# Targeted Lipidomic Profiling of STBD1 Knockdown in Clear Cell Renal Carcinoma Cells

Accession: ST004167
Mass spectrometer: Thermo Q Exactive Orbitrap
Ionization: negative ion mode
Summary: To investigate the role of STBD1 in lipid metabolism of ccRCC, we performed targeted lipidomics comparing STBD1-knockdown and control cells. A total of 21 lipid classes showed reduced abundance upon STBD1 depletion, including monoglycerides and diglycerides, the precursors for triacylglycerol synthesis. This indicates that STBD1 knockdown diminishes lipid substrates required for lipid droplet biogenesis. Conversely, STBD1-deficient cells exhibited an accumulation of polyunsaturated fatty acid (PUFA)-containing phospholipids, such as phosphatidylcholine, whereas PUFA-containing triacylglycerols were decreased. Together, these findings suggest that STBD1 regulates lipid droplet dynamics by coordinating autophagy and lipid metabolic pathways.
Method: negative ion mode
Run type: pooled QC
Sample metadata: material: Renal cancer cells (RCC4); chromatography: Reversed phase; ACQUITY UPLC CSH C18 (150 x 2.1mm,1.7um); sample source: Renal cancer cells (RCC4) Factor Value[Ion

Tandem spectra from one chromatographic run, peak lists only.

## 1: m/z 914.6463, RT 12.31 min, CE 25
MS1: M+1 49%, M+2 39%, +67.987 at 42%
small peaks: 232.1275 | mid-size peaks: 112.9843 / 486.7513 / 662.1673 | big peaks: 102.9555

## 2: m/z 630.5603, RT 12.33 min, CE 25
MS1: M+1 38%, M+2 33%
mid-size peaks: 83.4809 / 85.5370 / 196.8613 / 201.2551 / 353.5843 / 625.3843 | big peaks: 97.4780

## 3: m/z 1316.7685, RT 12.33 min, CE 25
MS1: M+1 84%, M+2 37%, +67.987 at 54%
mid-size peaks: 89.0223 / 113.0231 / 130.1402 / 143.0340 / 161.0448 / 179.0556 / 180.9719 / 221.0662 / 229.8268 / 243.0502 / 501.4078 / 810.6780 / 1156.7687 / 1245.4529 | big peaks: 112.9844 / 1134.7887

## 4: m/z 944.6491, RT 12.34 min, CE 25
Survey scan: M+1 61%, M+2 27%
small peaks: 90.8825 / 236.8744 / 321.7509 / 332.9718 / 384.7898 / 522.8489 / 849.5355 | big peaks: 100.9324 / 115.9195 / 158.9746

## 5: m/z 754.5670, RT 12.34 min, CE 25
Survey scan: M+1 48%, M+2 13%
mid-size peaks: 144.1033 / 513.8116 / 575.5598 | big peaks: 100.9318 / 115.9194 / 158.9742 / 575.4827

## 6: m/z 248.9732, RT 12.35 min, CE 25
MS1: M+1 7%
small peaks: 112.9843 | big peaks: 248.9731

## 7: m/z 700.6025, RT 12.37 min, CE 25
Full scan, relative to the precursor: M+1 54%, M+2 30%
big peaks: 91.0555 / 221.8361 / 260.7687 / 359.6693 / 575.4837 / 575.5593

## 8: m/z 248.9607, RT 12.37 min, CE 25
big peaks: 112.9844

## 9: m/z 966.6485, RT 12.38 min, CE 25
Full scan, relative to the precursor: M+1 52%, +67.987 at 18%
small peaks: 200.0416 / 218.8708 / 259.9799 / 651.8656 / 844.7277 | mid-size peaks: 180.9724 | big peaks: 112.9844

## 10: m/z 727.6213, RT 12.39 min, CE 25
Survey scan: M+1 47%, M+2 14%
big peaks: 78.0688 / 78.9169 / 119.9212 / 198.0701 / 492.3342 / 513.1054 / 524.8553 / 689.1763

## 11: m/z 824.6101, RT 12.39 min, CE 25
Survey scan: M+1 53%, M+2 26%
mid-size peaks: 279.2322 / 281.2502 / 310.6868 / 393.0483 / 502.1637 / 616.6442 | big peaks: 100.9317 / 115.9193 / 158.9746

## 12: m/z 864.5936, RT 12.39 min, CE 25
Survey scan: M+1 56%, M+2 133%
small peaks: 134.8365 / 307.3439 | mid-size peaks: 575.5064 | big peaks: 78.9174

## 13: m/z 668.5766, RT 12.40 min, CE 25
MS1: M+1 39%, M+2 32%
big peaks: 101.9369 / 194.1866 / 237.0550 / 356.7464 / 604.0686 / 654.5020

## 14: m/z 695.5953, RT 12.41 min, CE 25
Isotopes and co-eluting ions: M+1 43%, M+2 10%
big peaks: 89.1245 / 136.9631 / 229.8272 / 291.8718 / 383.7025 / 400.4323 / 473.2606 / 541.4482 / 599.1466 / 688.5740

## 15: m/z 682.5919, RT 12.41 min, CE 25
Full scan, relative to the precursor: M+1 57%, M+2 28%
big peaks: 128.9180 / 310.9445 / 398.2836 / 618.4761

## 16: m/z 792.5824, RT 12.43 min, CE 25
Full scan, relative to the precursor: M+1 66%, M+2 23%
mid-size peaks: 100.9320 / 112.9840 / 248.9596 / 517.6149 / 574.9620 / 732.5897 | big peaks: 115.9193 / 158.9746 / 255.2328

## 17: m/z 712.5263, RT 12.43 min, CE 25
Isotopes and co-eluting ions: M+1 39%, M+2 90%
small peaks: 287.8184 / 293.9868 / 404.1127 | mid-size peaks: 666.6299 | big peaks: 78.9174

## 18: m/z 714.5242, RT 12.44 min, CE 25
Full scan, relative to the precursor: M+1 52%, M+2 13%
small peaks: 96.0532 / 165.9708 / 301.8033 | mid-size peaks: 78.9172 / 102.9551 / 238.9321 / 512.5436 / 654.0499 | big peaks: 80.9154

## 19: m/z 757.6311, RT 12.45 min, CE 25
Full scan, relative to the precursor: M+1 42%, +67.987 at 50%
mid-size peaks: 125.9829 / 308.9650 / 479.9803 | big peaks: 309.2793 / 310.2836 / 575.5305

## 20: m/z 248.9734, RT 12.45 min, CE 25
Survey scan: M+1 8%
small peaks: 112.9844 | big peaks: 248.9732

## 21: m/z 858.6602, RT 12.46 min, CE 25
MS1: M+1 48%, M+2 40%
mid-size peaks: 243.7487 | big peaks: 89.0227 / 309.2800 / 547.7079 / 617.0258 / 782.1617 / 798.6511 / 858.6609

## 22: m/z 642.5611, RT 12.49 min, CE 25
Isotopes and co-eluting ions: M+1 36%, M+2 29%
big peaks: 79.1658 / 97.0809 / 151.3451 / 358.1203 / 490.7079

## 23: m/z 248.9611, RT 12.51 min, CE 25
big peaks: 112.9843

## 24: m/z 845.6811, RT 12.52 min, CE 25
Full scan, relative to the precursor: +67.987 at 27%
mid-size peaks: 78.9567 / 80.0455 / 146.0672 / 238.1623 / 275.7592 / 396.1800 | big peaks: 89.0220 / 101.0225 / 229.8326 / 281.2502 / 637.6254 / 785.6479 / 799.6750

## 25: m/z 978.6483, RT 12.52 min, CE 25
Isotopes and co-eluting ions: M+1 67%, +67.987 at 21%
mid-size peaks: 110.8592 / 180.9730 / 250.7206 / 359.7021 / 575.5063 | big peaks: 112.9843

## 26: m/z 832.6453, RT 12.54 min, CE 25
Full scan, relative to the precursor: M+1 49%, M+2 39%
mid-size peaks: 84.0369 / 89.0228 / 230.0219 / 283.2639 / 332.2198 / 495.0781 / 573.7248 / 634.6152 / 648.1502 / 796.6689 / 821.2258 | big peaks: 281.2485 / 772.5931 / 832.6431

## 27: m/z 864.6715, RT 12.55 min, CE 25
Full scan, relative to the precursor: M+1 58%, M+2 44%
mid-size peaks: 105.9340 / 138.8165 / 179.0555 / 182.8668 / 269.2342 / 436.9267 / 618.8544 / 628.1816 / 707.3958 | big peaks: 119.0340 / 703.8310 / 828.6876 / 864.6671

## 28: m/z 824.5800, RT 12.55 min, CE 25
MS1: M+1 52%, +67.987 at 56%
small peaks: 251.7827 / 436.0951 | mid-size peaks: 281.2468 / 305.2493 / 464.3117 | big peaks: 309.2802 / 337.3110 / 756.5908

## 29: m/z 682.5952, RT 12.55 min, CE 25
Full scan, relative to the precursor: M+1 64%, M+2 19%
mid-size peaks: 205.2618 / 229.9641 / 398.2071 / 466.4050 | big peaks: 636.5914

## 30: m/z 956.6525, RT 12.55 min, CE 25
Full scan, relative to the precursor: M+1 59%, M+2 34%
mid-size peaks: 100.9324 / 112.9846 / 166.8517 / 439.4208 / 656.4420 / 667.2651 / 718.7643 / 796.8909 | big peaks: 115.9194 / 158.9746

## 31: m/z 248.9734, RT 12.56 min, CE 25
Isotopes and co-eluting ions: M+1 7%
small peaks: 112.9843 | big peaks: 248.9732

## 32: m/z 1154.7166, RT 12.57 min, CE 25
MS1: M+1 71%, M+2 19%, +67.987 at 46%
small peaks: 101.0225 / 113.0225 / 150.0771 / 914.3429 / 994.7180 | mid-size peaks: 180.9728 / 972.7284 | big peaks: 112.9844

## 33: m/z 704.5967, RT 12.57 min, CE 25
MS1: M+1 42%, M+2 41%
mid-size peaks: 86.6645 / 97.4799 / 99.4488 / 105.0888 / 142.1983 / 658.6130 | big peaks: 668.6146

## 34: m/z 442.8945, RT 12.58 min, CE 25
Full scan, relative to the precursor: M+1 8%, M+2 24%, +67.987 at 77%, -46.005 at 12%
mid-size peaks: 103.1375 / 112.9839 / 175.8417 / 238.9078 / 238.9324 / 336.1285 / 339.0468 | big peaks: 102.9555

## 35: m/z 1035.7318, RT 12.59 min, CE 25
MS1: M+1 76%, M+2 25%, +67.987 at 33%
big peaks: 177.0030 / 181.0578 / 229.9683 / 329.8864

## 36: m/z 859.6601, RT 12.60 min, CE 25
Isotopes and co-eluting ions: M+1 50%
mid-size peaks: 138.0661 / 147.1716 / 168.0426 / 218.9899 / 227.7756 / 688.9844 / 812.8908 | big peaks: 799.6712

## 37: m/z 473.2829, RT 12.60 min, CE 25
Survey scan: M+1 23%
small peaks: 145.8364 / 163.0374 / 266.7696 / 441.2393 | big peaks: 473.2813

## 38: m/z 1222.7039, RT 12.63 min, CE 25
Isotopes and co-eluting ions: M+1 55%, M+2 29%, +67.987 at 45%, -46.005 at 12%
small peaks: 123.9233 / 642.0723 / 763.1792 / 913.2226 | mid-size peaks: 180.9729 / 248.9606 / 972.7408 | big peaks: 112.9844

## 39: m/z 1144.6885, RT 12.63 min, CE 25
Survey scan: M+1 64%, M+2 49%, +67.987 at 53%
mid-size peaks: 81.0511 / 170.9434 / 240.0767 / 345.3630 / 406.4328 / 848.4907 | big peaks: 102.9555

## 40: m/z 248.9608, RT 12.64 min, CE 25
big peaks: 112.9844

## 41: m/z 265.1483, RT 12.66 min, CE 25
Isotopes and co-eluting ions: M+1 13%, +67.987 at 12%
small peaks: 78.8758 / 97.0534 / 137.9746 | mid-size peaks: 96.9587 | big peaks: 265.1476

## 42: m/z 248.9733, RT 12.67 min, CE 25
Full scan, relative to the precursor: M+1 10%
small peaks: 112.9844 | big peaks: 248.9733

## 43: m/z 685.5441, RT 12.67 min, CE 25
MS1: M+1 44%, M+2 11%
mid-size peaks: 126.0138 / 160.1849 / 163.0633 / 259.7440 / 555.3287 | big peaks: 255.2328 / 283.2634 / 380.8121 / 493.0128

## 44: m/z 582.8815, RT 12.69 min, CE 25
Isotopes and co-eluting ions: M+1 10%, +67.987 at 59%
mid-size peaks: 179.9854 / 225.0456 / 261.8329 / 310.9294 | big peaks: 174.9555 / 242.9434 / 575.5335

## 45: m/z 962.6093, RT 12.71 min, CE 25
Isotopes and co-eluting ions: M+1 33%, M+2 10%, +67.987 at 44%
mid-size peaks: 112.9838 / 152.9959 / 197.2466 / 309.2799 / 445.3182 / 630.3665 / 652.9044 | big peaks: 367.3582 / 758.6042 / 894.6213 / 962.6060

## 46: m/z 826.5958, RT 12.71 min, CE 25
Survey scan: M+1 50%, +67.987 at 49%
mid-size peaks: 240.0532 / 710.2158 / 747.4900 | big peaks: 309.2801 / 337.3115 / 758.6040

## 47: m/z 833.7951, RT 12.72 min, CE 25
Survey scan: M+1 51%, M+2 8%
mid-size peaks: 733.9697 | big peaks: 87.4355 / 97.4797 / 281.2474 / 575.4810

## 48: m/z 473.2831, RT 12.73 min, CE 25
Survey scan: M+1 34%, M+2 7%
small peaks: 119.0206 / 186.8108 / 252.8721 / 286.9314 / 330.1679 / 374.9499 | big peaks: 473.2824

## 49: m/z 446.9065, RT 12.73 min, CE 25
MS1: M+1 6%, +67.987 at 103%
mid-size peaks: 101.7258 | big peaks: 97.4793 / 174.9551 / 242.9439

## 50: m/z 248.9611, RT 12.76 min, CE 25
big peaks: 112.9844

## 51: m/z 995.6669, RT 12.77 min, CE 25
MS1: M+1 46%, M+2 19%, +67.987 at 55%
small peaks: 115.9297 / 247.2965 / 294.6832 / 508.3294 | mid-size peaks: 180.9727 / 799.6694 | big peaks: 112.9843

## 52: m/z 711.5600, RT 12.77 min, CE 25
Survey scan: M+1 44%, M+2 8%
mid-size peaks: 101.2362 / 167.5049 / 242.9399 / 703.2144 | big peaks: 97.4766 / 97.4826 / 270.5019

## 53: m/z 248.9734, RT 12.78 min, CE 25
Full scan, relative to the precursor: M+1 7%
small peaks: 112.9843 | big peaks: 248.9732

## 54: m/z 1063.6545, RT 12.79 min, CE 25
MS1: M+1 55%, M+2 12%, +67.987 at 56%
small peaks: 387.6575 / 519.4190 / 687.2379 / 733.1455 / 813.7057 / 926.8570 | mid-size peaks: 180.9723 / 248.9604 | big peaks: 112.9844

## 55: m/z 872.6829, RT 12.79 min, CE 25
small peaks: 89.0223 / 119.0341 / 178.1330 / 625.3552 | mid-size peaks: 78.9575 / 101.0230 / 112.9841 / 417.2426 / 521.3617 / 646.6105 / 826.6815 | big peaks: 152.9947 / 281.2482 / 367.3585 / 503.3506 / 785.6061

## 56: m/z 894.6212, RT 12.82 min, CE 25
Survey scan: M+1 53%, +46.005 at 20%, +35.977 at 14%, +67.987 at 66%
mid-size peaks: 148.8270 / 191.1647 / 258.8806 / 281.2487 / 312.0640 / 451.4550 / 503.3491 / 544.2640 | big peaks: 152.9947 / 309.2806 / 367.3570 / 630.3776 / 758.6042 / 894.6205

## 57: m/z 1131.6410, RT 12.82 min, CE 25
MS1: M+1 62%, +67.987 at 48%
mid-size peaks: 180.9716 / 248.9601 / 496.7016 / 904.9329 | big peaks: 112.9844

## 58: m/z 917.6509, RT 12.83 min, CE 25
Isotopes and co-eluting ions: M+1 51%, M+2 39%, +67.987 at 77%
mid-size peaks: 156.8907 / 158.9422 / 217.8511 / 239.8510 / 254.7787 / 394.2391 / 422.0387 / 693.7587 / 765.7800 | big peaks: 102.9555 / 575.4762

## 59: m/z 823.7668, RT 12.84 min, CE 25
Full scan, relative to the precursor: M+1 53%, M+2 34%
big peaks: 98.9716 / 110.1101 / 148.1809 / 151.8864

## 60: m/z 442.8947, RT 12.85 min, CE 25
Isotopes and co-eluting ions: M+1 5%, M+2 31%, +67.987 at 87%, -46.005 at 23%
mid-size peaks: 112.9839 / 124.8821 / 131.0117 / 238.9309 / 238.9906 / 250.0861 / 281.6901 / 341.3270 | big peaks: 102.9555

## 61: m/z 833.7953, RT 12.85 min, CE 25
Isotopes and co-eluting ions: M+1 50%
big peaks: 175.7897 / 281.2467 / 289.1630 / 356.8543 / 454.1716 / 645.7316 / 658.1417 / 684.2404 / 734.7517 / 746.7658 / 755.0043 / 823.6840

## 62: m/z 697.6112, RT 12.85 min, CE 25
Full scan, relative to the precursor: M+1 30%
mid-size peaks: 603.3531 | big peaks: 75.8061 / 90.5684 / 97.4800 / 97.7225 / 103.1762 / 135.2313 / 140.3982 / 186.3846 / 278.6472 / 316.4151 / 575.4641 / 575.5414

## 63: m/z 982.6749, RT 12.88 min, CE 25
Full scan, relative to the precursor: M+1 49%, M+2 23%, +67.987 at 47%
mid-size peaks: 229.8666 / 340.1283 / 352.0641 / 453.3322 / 821.1078 / 913.4832 | big peaks: 112.9843

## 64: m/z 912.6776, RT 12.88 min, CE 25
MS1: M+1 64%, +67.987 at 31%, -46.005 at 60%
mid-size peaks: 96.9675 / 104.8596 / 168.2037 / 315.0217 / 347.7703 / 575.4750 / 667.8895 | big peaks: 112.9844

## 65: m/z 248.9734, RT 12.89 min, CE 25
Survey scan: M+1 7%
small peaks: 112.9844 | big peaks: 248.9731

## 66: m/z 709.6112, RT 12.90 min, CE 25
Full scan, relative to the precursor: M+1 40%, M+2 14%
mid-size peaks: 76.8244 / 87.1348 / 147.9161 / 186.5109 / 419.4259 | big peaks: 97.4741 / 97.4813

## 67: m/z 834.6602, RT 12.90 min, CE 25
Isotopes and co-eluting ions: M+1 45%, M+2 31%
big peaks: 209.1029 / 449.3919 / 741.3137 / 747.7597 / 834.6567

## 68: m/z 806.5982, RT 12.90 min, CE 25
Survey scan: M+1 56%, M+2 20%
small peaks: 99.9244 / 116.9274 / 270.0608 / 299.8826 / 589.9300 / 628.5307 | big peaks: 100.9324 / 115.9195 / 158.9746

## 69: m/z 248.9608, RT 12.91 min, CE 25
big peaks: 112.9844

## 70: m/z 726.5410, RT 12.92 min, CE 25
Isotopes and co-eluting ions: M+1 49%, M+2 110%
big peaks: 78.9174

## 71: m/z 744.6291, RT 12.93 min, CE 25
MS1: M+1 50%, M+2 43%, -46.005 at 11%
mid-size peaks: 87.8787 / 96.9678 / 119.1058 / 119.8674 / 319.8127 / 362.0106 | big peaks: 96.0072 / 281.2487 / 708.6533 / 744.6294

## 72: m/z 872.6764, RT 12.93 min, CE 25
mid-size peaks: 78.9569 / 112.9846 / 134.9823 / 417.2416 / 521.3611 | big peaks: 152.9950 / 281.2478 / 367.3583 / 503.3515 / 785.6069

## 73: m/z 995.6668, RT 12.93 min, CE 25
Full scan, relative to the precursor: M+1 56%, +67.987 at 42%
mid-size peaks: 180.9724 / 293.2108 / 639.1362 / 695.2900 / 745.5383 / 799.6647 | big peaks: 112.9843

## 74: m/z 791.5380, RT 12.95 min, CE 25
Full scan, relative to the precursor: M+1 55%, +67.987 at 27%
mid-size peaks: 87.9233 / 103.9184 / 115.9191 / 142.8935 / 185.9482 / 217.8520 / 243.1403 / 253.8676 / 350.7856 / 461.2976 / 671.2092 | big peaks: 80.9151 / 507.3023 / 671.5278 / 745.5305 / 791.5372
